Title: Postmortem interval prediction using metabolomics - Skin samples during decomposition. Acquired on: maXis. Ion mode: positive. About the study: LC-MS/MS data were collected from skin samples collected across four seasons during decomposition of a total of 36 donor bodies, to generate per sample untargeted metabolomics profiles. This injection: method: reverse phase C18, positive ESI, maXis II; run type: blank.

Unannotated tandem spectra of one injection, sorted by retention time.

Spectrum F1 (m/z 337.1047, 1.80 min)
277.036  0.04
337.105  1.00

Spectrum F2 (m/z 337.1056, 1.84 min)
320.218  0.05
337.103  1.00

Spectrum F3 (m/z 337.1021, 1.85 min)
132.076  0.01
313.211  0.06
335.238  0.05
337.100  1.00

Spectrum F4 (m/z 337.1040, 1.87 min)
295.055  0.08
332.227  0.07
337.102  1.00

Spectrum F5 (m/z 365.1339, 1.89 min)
364.975  0.04
365.075  0.17
365.131  1.00

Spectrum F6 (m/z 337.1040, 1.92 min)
267.007  1.00

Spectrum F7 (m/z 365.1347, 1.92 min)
231.087  0.53
291.847  1.00
305.185  0.33
323.188  0.67
339.232  0.57

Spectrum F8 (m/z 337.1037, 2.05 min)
103.576  0.02
337.105  1.00

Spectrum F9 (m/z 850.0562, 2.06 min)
173.988  0.10
210.885  0.17
245.939  0.09
249.904  0.15
268.913  0.10
297.936  0.11
318.176  0.11
337.884  0.16
339.950  0.11
391.961  0.10
563.929  0.12
655.984  0.10
675.886  0.11
676.000  0.34
676.993  0.11
807.997  1.00
809.033  0.15
809.091  0.11

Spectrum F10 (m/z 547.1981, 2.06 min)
233.081  0.10
261.116  0.11
285.956  0.06
311.046  0.10
336.338  0.10
337.043  0.06
337.110  1.00
338.029  0.08
338.046  0.09
338.103  0.36

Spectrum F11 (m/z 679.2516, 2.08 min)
243.106  0.05
337.107  0.47
338.054  0.07
338.109  0.14
365.031  0.06
365.131  1.00
366.138  0.31
378.134  0.05

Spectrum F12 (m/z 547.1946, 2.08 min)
175.027  0.12
212.984  0.10
233.062  0.12
233.082  0.17
283.022  0.08
337.099  1.00
338.066  0.12
338.123  0.10
338.178  0.07
340.262  0.04
345.090  0.08
433.064  0.08
449.042  0.08

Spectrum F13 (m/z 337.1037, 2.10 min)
335.171  0.03
337.104  1.00

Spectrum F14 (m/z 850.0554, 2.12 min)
166.028  0.18
227.937  0.17
228.906  0.22
245.940  0.25
248.846  0.19
250.899  0.15
257.961  0.15
293.165  0.23
299.924  0.20
431.954  0.23
635.307  0.17
675.902  0.32
675.988  0.18
769.022  0.19
807.851  0.17
807.971  1.00
808.957  0.20
809.012  0.39

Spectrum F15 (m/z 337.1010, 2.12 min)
287.170  0.05
296.187  0.07
337.100  1.00

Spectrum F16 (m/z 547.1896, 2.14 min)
164.070  0.14
186.865  0.07
233.023  0.13
233.057  0.08
233.084  0.13
234.085  0.06
309.152  0.06
337.107  1.00
338.101  0.23
381.214  0.05
511.173  0.08
545.339  0.12

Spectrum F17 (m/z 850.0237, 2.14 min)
119.861  0.10
175.987  0.10
210.926  0.12
245.930  0.09
248.916  0.17
254.970  0.10
349.952  0.09
359.943  0.14
500.977  0.11
516.965  0.08
543.933  0.09
574.864  0.08
675.978  0.16
676.014  0.19
807.762  0.11
807.883  0.09
808.008  1.00
809.019  0.16

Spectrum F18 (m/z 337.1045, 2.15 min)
333.284  0.02
337.105  1.00

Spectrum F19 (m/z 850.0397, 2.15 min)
236.960  0.14
248.903  0.13
260.920  0.11
297.939  0.11
319.913  0.11
392.914  0.12
421.913  0.11
452.938  0.13
471.958  0.29
543.932  0.13
544.956  0.14
563.991  0.13
564.954  0.12
675.961  0.15
676.004  0.18
807.956  0.63
808.015  1.00
808.987  0.43

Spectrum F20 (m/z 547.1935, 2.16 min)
233.034  0.12
233.075  0.38
311.182  0.05
337.101  1.00
338.071  0.11
338.110  0.15
397.009  0.06

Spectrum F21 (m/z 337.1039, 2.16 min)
277.120  1.00

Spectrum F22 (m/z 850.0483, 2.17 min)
155.006  0.18
188.899  0.12
221.947  0.11
245.938  0.12
246.912  0.10
249.040  0.11
319.928  0.13
431.931  0.13
432.928  0.17
451.865  0.11
462.014  0.21
569.291  0.11
676.006  0.23
676.934  0.10
694.010  0.10
808.006  1.00
808.991  0.29
850.040  0.48

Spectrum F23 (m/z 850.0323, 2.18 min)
155.981  0.11
249.917  0.09
254.966  0.13
276.927  0.10
429.954  0.12
471.958  0.13
482.913  0.13
543.726  0.15
655.971  0.20
671.859  0.10
675.714  0.11
675.957  0.14
675.994  0.11
693.982  0.10
807.857  0.13
808.002  1.00
808.985  0.46
809.985  0.10

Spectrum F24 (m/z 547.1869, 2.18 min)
233.080  0.12
263.097  0.10
311.190  0.10
337.011  0.11
337.104  1.00
337.212  0.04
338.046  0.11
338.114  0.41
340.121  0.08
385.160  0.06
393.287  0.05

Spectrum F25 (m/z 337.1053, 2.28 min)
235.080  0.02
337.104  1.00

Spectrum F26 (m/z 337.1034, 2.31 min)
216.196  0.01
232.053  0.01
311.190  0.03
333.386  0.01
337.105  1.00

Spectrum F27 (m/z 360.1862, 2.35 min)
163.078  1.00
164.081  0.10
331.219  0.09
339.234  0.05
343.145  0.11
343.270  0.07
344.158  0.13

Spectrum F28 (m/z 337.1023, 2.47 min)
235.137  0.02
331.216  0.03
337.100  1.00

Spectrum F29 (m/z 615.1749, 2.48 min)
215.058  0.05
253.063  0.08
301.068  0.13
308.242  0.05
336.979  0.09
337.022  0.08
337.105  1.00
338.068  0.09
338.114  0.24
402.244  0.07
405.020  0.07
407.053  0.07

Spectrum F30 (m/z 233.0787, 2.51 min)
233.027  0.14
233.081  1.00

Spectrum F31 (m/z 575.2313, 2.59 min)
233.073  0.18
261.111  0.29
337.056  0.11
337.100  0.43
338.119  0.07
362.180  0.07
363.040  0.11
365.080  0.12
365.135  1.00
366.131  0.20
368.155  0.07
380.916  0.10
381.045  0.06
382.298  0.05
541.149  0.07
542.201  0.06
573.243  0.07

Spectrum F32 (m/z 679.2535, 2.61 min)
337.104  0.55
338.096  0.08
365.134  1.00
366.135  0.25
367.144  0.05

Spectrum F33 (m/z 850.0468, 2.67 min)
177.983  0.07
228.894  0.08
236.958  0.09
248.918  0.07
259.975  0.07
340.924  0.06
340.950  0.06
359.930  0.07
541.967  0.06
542.979  0.07
563.975  0.09
635.909  0.06
675.979  0.13
807.849  0.08
807.892  0.16
807.992  1.00
808.905  0.07
809.022  0.07

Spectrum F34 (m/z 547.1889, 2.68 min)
233.067  0.14
233.091  0.17
289.080  0.06
336.883  0.05
337.107  1.00
338.112  0.11
339.062  0.07
341.111  0.08
399.069  0.05

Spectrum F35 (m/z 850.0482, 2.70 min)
163.066  0.08
236.966  0.13
248.915  0.11
297.931  0.11
339.943  0.08
371.924  0.11
451.966  0.18
471.956  0.08
523.977  0.08
563.959  0.23
675.951  0.12
675.998  0.23
678.971  0.08
808.003  1.00
808.802  0.09
808.967  0.24
809.004  0.21
850.060  0.46

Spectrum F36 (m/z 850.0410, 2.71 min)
221.950  0.05
289.951  0.07
299.932  0.08
309.968  0.05
339.936  0.05
359.955  0.06
365.139  0.06
431.930  0.08
451.926  0.05
471.960  0.06
543.966  0.09
595.255  0.06
635.980  0.06
676.007  0.12
807.727  0.05
807.992  1.00
808.994  0.21
809.989  0.07

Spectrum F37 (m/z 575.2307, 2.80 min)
149.065  0.07
240.245  0.10
261.115  0.16
262.109  0.08
262.992  0.09
305.997  0.12
337.101  0.37
338.118  0.19
338.216  0.08
339.063  0.08
339.178  0.07
339.202  0.09
365.071  0.10
365.138  1.00
366.144  0.18
366.237  0.09
367.152  0.08
389.099  0.09

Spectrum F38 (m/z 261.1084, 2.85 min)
257.054  0.19
261.111  1.00

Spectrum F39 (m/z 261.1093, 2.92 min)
107.076  0.85
217.077  0.55
225.118  1.00
259.119  0.67

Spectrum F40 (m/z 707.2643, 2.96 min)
244.093  0.06
337.080  0.19
338.113  0.09
339.210  0.05
349.128  0.06
365.135  1.00
366.076  0.07
366.139  0.27
367.117  0.06
367.149  0.09
407.066  0.06
409.046  0.21
414.032  0.08
447.900  0.05
451.067  0.07
616.787  0.06
664.041  0.07
703.149  0.05

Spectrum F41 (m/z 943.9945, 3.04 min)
234.054  0.10
317.149  0.13
337.101  0.05
344.961  0.16
365.138  0.14
373.080  0.14
545.900  0.11
663.362  0.07
677.955  0.12
692.526  0.13
791.903  0.16
909.117  0.10
943.991  1.00

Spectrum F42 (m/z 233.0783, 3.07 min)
197.103  0.07
233.079  1.00

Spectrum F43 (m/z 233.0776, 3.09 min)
106.031  0.03
125.101  0.06
139.054  0.04
142.827  0.07
150.926  0.03
163.074  0.04
227.050  0.06
233.079  1.00

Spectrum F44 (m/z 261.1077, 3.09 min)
227.139  1.00

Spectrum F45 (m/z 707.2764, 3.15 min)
163.069  0.06
257.064  0.09
283.037  0.05
337.097  0.13
338.100  0.05
364.188  0.04
365.034  0.06
365.138  1.00
366.072  0.08
366.132  0.16
367.141  0.05
579.984  0.05

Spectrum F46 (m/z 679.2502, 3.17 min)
337.099  0.52
338.108  0.11
365.052  0.07
365.135  1.00
366.138  0.27
367.144  0.07

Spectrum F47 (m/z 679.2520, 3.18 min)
337.102  0.40
338.090  0.07
338.112  0.08
365.137  1.00
366.140  0.27

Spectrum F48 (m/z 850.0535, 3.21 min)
227.945  0.07
236.951  0.06
245.946  0.07
246.921  0.10
291.939  0.06
321.905  0.06
411.936  0.09
439.076  0.07
543.944  0.07
563.953  0.11
675.929  0.08
675.978  0.17
694.009  0.06
807.786  0.14
808.001  1.00
809.014  0.30
810.008  0.09
850.065  0.21

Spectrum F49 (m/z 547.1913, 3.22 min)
233.079  0.14
234.083  0.06
337.032  0.09
337.103  1.00
338.066  0.04
338.109  0.26

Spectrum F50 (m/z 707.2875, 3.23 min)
313.200  0.05
336.993  0.06
337.022  0.06
337.085  0.11
337.108  0.13
339.099  0.08
365.020  0.09
365.139  1.00
366.036  0.05
366.144  0.32
367.138  0.05
389.016  0.05
408.032  0.05
408.058  0.06
409.030  0.05
409.072  0.06
451.292  0.06
579.991  0.08

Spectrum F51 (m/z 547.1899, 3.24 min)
197.014  0.04
205.080  0.04
233.077  0.18
337.101  1.00
338.110  0.13
343.186  0.05

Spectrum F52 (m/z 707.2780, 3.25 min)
243.112  0.10
331.190  0.08
337.104  0.32
338.127  0.08
339.243  0.12
365.004  0.12
365.034  0.09
365.115  0.95
365.139  1.00
366.105  0.11
366.142  0.36
391.257  0.10
404.050  0.08
407.030  0.09
408.042  0.12
408.963  0.08
409.018  0.13
477.068  0.08

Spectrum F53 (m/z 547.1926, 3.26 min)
233.079  0.15
337.102  1.00
338.109  0.23

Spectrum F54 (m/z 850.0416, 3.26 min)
227.932  0.09
238.954  0.06
337.094  0.06
385.927  0.06
398.962  0.08
407.936  0.08
523.949  0.10
563.978  0.08
675.932  0.08
675.986  0.09
677.979  0.06
807.742  0.07
807.841  0.11
807.889  0.20
808.008  1.00
808.802  0.06
809.021  0.19
809.997  0.09

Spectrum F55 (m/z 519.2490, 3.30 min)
178.110  0.04
233.073  0.05
244.917  0.04
337.028  0.11
337.101  1.00
338.095  0.14
459.180  0.04
480.440  0.05

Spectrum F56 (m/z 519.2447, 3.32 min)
105.037  0.12
149.059  0.08
163.078  0.05
293.021  0.06
321.924  0.10
325.158  0.04
335.087  0.05
337.030  0.06
337.103  1.00
337.188  0.06
337.969  0.06
338.089  0.08
338.115  0.18
340.202  0.04
340.230  0.05
359.961  0.09
377.850  0.04
507.498  0.07

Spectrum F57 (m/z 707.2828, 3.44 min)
337.107  0.44
338.232  0.04
355.074  0.05
364.981  0.04
365.028  0.07
365.138  1.00
366.052  0.05
366.089  0.09
366.140  0.32
371.023  0.04
407.035  0.08
409.034  0.06
413.236  0.06
425.298  0.04
586.016  0.04
663.362  0.04

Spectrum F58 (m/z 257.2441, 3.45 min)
99.065  0.85
105.039  0.81
137.099  1.00
141.131  0.93
159.006  0.45
163.080  0.57
163.147  0.68
223.048  0.16
238.100  0.61
240.134  0.61

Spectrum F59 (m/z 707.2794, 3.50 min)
105.036  0.05
179.007  0.05
274.938  0.06
295.946  0.05
337.064  0.06
337.102  0.31
338.047  0.07
365.066  0.12
365.137  1.00
366.010  0.06
366.135  0.24
408.055  0.07
409.013  0.10
409.043  0.11
441.132  0.05
447.968  0.05
449.047  0.05
513.087  0.05

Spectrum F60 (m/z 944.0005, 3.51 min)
168.894  0.59
339.232  0.78
375.996  0.27
383.198  0.68
602.924  1.00
605.016  0.47
626.869  0.51
635.315  0.83
658.180  0.44
664.372  0.61
745.462  0.32
780.919  0.85
847.197  0.46
882.665  0.76
935.496  0.68
940.969  0.41

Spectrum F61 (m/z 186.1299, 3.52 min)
77.004  0.12
95.007  0.10
107.086  0.19
119.003  0.16
126.955  0.17
145.107  0.28
163.076  0.11
163.112  1.00
164.102  0.14
164.119  0.18
167.075  0.09
169.084  0.12
169.116  0.13
181.091  0.13
181.122  0.15
181.958  0.29
183.129  0.15
186.131  0.59

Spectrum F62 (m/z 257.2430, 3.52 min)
111.118  0.32
139.110  0.25
163.064  0.22
170.016  0.13
199.084  0.17
235.097  0.17
238.225  0.25
257.245  1.00

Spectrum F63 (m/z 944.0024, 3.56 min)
321.197  0.16
359.015  0.08
395.206  0.15
409.213  0.15
424.396  0.12
427.068  0.10
430.966  0.13
447.071  0.11
515.263  0.09
576.008  0.08
626.426  0.09
631.247  0.07
658.013  0.12
733.996  0.11
789.831  0.11
876.801  0.13
902.019  0.08
943.999  1.00

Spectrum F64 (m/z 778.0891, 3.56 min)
197.012  0.15
215.030  0.15
225.909  0.16
226.905  0.14
267.038  0.16
339.191  0.25
358.957  0.15
391.079  0.18
391.934  0.19
486.092  0.17
493.375  0.24
513.076  0.18
558.998  0.20
561.946  0.20
693.919  0.33
693.994  1.00
736.041  0.71
778.091  0.33

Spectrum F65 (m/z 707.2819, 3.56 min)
315.934  0.06
337.106  0.58
338.081  0.08
349.141  0.08
365.125  1.00
366.091  0.19
366.133  0.28
367.140  0.16
368.209  0.07
389.044  0.08
390.158  0.08
407.052  0.06
409.065  0.05
410.050  0.07
446.082  0.07
449.073  0.06
579.929  0.07
639.143  0.07

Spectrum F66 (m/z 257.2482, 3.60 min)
89.055  0.19
123.123  0.19
163.047  0.11
165.128  0.07
171.108  0.14
181.145  0.13
191.149  0.10
212.229  0.14
239.092  0.10
239.133  0.15
240.106  0.07
255.135  0.18
257.245  1.00

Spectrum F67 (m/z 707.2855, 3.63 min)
211.060  0.05
268.043  0.04
337.088  0.13
338.103  0.04
365.139  1.00
366.053  0.04
366.094  0.10
366.146  0.23
367.140  0.05
407.051  0.05
408.036  0.05
408.962  0.05
409.048  0.16
411.041  0.09
445.809  0.05
450.119  0.06
664.084  0.06
704.159  0.07

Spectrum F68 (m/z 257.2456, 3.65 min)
103.081  0.75
123.064  0.87
168.049  0.36
178.151  0.96
221.062  1.00

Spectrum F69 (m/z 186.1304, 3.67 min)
99.062  0.17
107.054  0.11
125.064  0.13
127.089  0.13
145.085  0.12
163.092  0.12
163.114  1.00
164.116  0.25
167.101  0.17
180.013  0.11
181.084  0.05
181.126  0.24
182.130  0.15

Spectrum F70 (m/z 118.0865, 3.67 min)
117.100  0.05
117.959  0.19
118.087  1.00

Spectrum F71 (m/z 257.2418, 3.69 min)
105.036  1.00
157.094  0.57
163.062  0.40
173.041  0.60
173.149  0.47
181.157  0.80
196.138  0.44
197.012  0.60
233.215  0.59
249.041  0.49
250.047  0.49

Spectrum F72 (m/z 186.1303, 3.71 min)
99.055  0.23
121.060  0.21
123.079  0.17
145.103  0.17
162.987  0.11
163.020  0.15
163.045  0.21
163.061  0.19
163.113  1.00
164.115  0.11
181.092  0.19
181.124  0.17
186.129  0.62

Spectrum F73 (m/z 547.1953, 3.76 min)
233.081  0.14
336.992  0.04
337.102  1.00
338.108  0.26

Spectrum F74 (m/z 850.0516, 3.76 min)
175.990  0.08
219.022  0.05
245.932  0.07
246.909  0.05
451.963  0.05
543.957  0.06
563.984  0.05
675.979  0.13
678.958  0.05
695.971  0.05
807.728  0.06
807.832  0.05
807.891  0.08
808.007  1.00
808.860  0.05
808.972  0.11
809.032  0.13
850.044  0.29
